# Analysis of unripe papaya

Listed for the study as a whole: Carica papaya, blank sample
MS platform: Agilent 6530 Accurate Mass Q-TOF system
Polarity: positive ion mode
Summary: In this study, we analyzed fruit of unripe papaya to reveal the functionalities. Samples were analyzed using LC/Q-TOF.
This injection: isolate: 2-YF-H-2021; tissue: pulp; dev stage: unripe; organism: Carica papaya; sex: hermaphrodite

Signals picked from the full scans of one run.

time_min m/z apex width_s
15.69 223.989 1.4e3 4
15.69 223.988 1.5e3 11
15.70 193.141 1.3e3 3
15.72 344.225 3.6e3 10
15.74 149.044 2.1e3 22
15.74 158.002 1.8e3 25
15.74 114.091 1.8e3 32
15.76 130.964 1.4e3 8
15.77 149.952 2.0e3 7
15.83 111.010 1.8e3 22
15.83 182.974 1.6e3 14
15.84 168.049 2.9e3 19
15.84 193.143 1.8e3 6
15.87 504.245 1.9e3 4
15.88 220.168 1.4e3 6
15.90 130.965 1.4e3 4
15.96 223.989 1.8e3 18
15.96 288.142 2.5e3 4
15.97 309.072 1.4e3 2
15.99 149.952 2.0e3 57
16.00 274.199 1.5e3 15
16.00 143.001 2.5e3 53
16.00 316.209 2.7e3 5
16.01 182.968 1.5e3 5
16.02 152.035 1.4e3 3
16.05 158.000 1.4e3 4
16.07 223.988 1.6e3 7
16.10 193.142 3.1e3 9
16.10 188.092 1.4e3 13
16.15 158.966 3.2e3 3
16.17 441.140 1.7e3 5
16.19 420.186 1.4e3 5
16.19 152.036 1.3e3 8
16.19 158.002 1.9e3 7
16.21 59.050 1.9e3 41
16.22 193.143 4.4e3 34
16.22 117.091 1.8e3 9
16.25 372.201 3.5e3 6
16.25 130.158 1.4e3 12
16.26 223.990 1.3e3 3
16.27 158.000 1.4e3 2
16.30 188.093 1.7e3 10
16.31 143.003 1.7e3 1
16.36 168.050 2.8e3 33
16.36 188.094 1.4e3 6
16.37 158.964 3.6e3 35
16.37 223.987 1.7e3 21
16.39 112.006 2.1e3 12
16.43 140.954 1.4e3 12
16.48 182.970 1.3e3 6
16.53 257.194 1.7e3 5
16.53 143.001 2.5e3 68
16.53 315.139 1.3e3 4
16.54 310.185 1.6e3 5
16.58 158.002 1.6e3 23
16.61 136.076 3.5e3 6
16.63 149.950 1.7e3 2
16.63 168.050 2.6e3 15
16.71 223.991 1.8e3 6
16.73 382.169 1.7e3 4
16.76 182.974 1.5e3 6
16.77 257.194 1.4e3 2
16.80 255.208 1.3e3 4
16.83 131.107 2.7e3 5
16.83 310.184 3.3e3 3
16.83 315.139 2.9e3 2
16.83 158.002 1.7e3 18
16.83 230.102 1.5e3 3
16.84 310.187 2.9e3 4
16.84 331.116 1.6e3 3
16.84 315.143 2.9e3 5
16.87 158.000 1.3e3 2
16.88 256.189 3.3e3 10
16.95 111.010 2.1e3 107
17.05 168.050 3.1e3 26
17.10 149.952 2.3e3 59
17.10 223.989 1.6e3 24
17.10 256.188 1.5e3 1
17.13 158.003 1.3e3 5
17.14 259.211 1.5e3 3
17.14 256.191 1.5e3 2
17.15 252.087 1.7e3 5
17.17 152.036 1.4e3 6
17.17 140.955 1.3e3 3
17.20 520.335 3.8e3 5
17.24 223.988 1.8e3 12
17.25 143.003 1.7e3 2
17.34 158.965 3.0e3 13
17.36 155.116 1.3e3 4
17.36 112.004 1.6e3 2
17.37 168.050 2.9e3 78
17.38 355.260 1.3e3 4
17.42 158.004 1.6e3 4
17.43 223.988 1.6e3 10
17.44 158.001 1.6e3 17
17.46 564.359 2.4e3 4
17.48 239.183 1.6e3 5
17.51 247.184 1.8e3 4
17.54 238.680 3.2e3 2
17.55 158.965 2.7e3 12
17.55 122.964 2.0e3 143
17.62 182.973 1.4e3 4
17.63 158.003 1.5e3 2
17.65 374.144 3.3e3 4
17.65 475.352 1.8e3 7
17.66 198.939 1.3e3 5
17.66 491.211 1.4e3 3
17.66 238.179 2.3e3 5
17.69 608.386 1.5e3 2
17.69 506.299 1.3e3 5
17.73 182.973 1.4e3 2
17.73 198.942 1.3e3 5
17.73 325.223 2.7e3 13
17.75 143.001 2.3e3 19
17.78 152.034 1.3e3 2
17.82 158.964 2.6e3 5
17.83 223.988 1.8e3 22
17.85 149.045 3.8e3 76
17.88 158.965 2.5e3 8
17.90 182.972 1.4e3 12
17.91 158.003 1.6e3 17
17.96 158.004 1.3e3 6
17.97 143.002 2.2e3 21
17.98 212.165 2.3e3 4
17.99 158.965 2.8e3 22
18.05 395.069 1.7e3 4
18.06 172.131 2.2e3 7
18.08 172.133 2.5e3 8
18.09 357.238 1.6e3 1
18.09 158.002 1.4e3 17
18.12 223.990 1.9e3 20
18.12 182.971 1.3e3 12
18.12 152.036 1.3e3 17
18.13 198.942 1.3e3 7
18.14 223.987 1.7e3 2
18.15 122.964 1.9e3 26
18.20 223.987 1.6e3 6
18.25 140.953 1.3e3 9
18.27 143.000 2.0e3 12
18.28 271.209 1.8e3 2
18.29 379.252 1.3e3 4
18.31 125.986 3.5e3 120
18.35 158.965 2.3e3 2
18.39 477.368 2.1e3 4
18.39 239.190 2.5e3 5
18.41 223.988 1.7e3 2
18.42 396.186 3.3e3 5
18.47 163.131 1.4e3 8
18.47 401.260 1.7e3 4
18.52 143.001 2.2e3 22
18.58 223.989 2.1e3 11
18.60 111.012 1.8e3 4
18.60 423.277 1.6e3 3
18.62 158.003 1.5e3 22
18.63 149.952 1.9e3 23
18.65 142.998 1.7e3 2
18.65 457.119 3.4e3 5
18.65 400.145 2.0e3 3
18.68 149.953 1.6e3 17
18.68 122.963 1.6e3 2
18.73 122.964 1.7e3 57
18.75 324.201 1.6e3 5
18.76 223.986 1.9e3 2
18.77 329.158 1.5e3 5
18.80 163.132 2.2e3 16
18.83 182.969 1.4e3 4
18.85 158.002 1.4e3 14
18.86 183.193 2.3e3 7
18.91 207.159 1.7e3 10
19.00 112.007 1.8e3 44
19.03 403.259 4.3e3 4
19.09 212.164 2.9e3 4
19.09 182.971 1.3e3 5
19.10 158.001 1.3e3 3
19.12 158.005 1.3e3 1
19.12 383.264 1.6e3 10
19.15 223.989 2.0e3 33
19.16 182.188 1.4e3 5
19.16 185.116 1.4e3 7
19.17 143.001 2.4e3 35
19.17 149.953 1.6e3 20
19.19 168.050 2.9e3 40
19.20 217.106 1.5e3 5
19.22 158.964 2.3e3 3
19.24 143.002 2.2e3 3
19.24 112.007 1.7e3 7
19.24 122.965 1.6e3 5
19.25 383.261 1.6e3 8
19.27 158.966 2.0e3 5
19.34 112.006 1.9e3 8
19.41 140.954 1.3e3 7
19.43 922.010 1.3e3 80
19.45 149.953 1.5e3 19
19.47 182.973 1.4e3 3
19.49 185.114 3.0e3 3
19.49 83.086 1.3e3 2
19.49 158.965 2.2e3 10
19.51 168.050 2.7e3 20
19.51 152.036 1.3e3 10
19.51 125.986 3.6e3 81
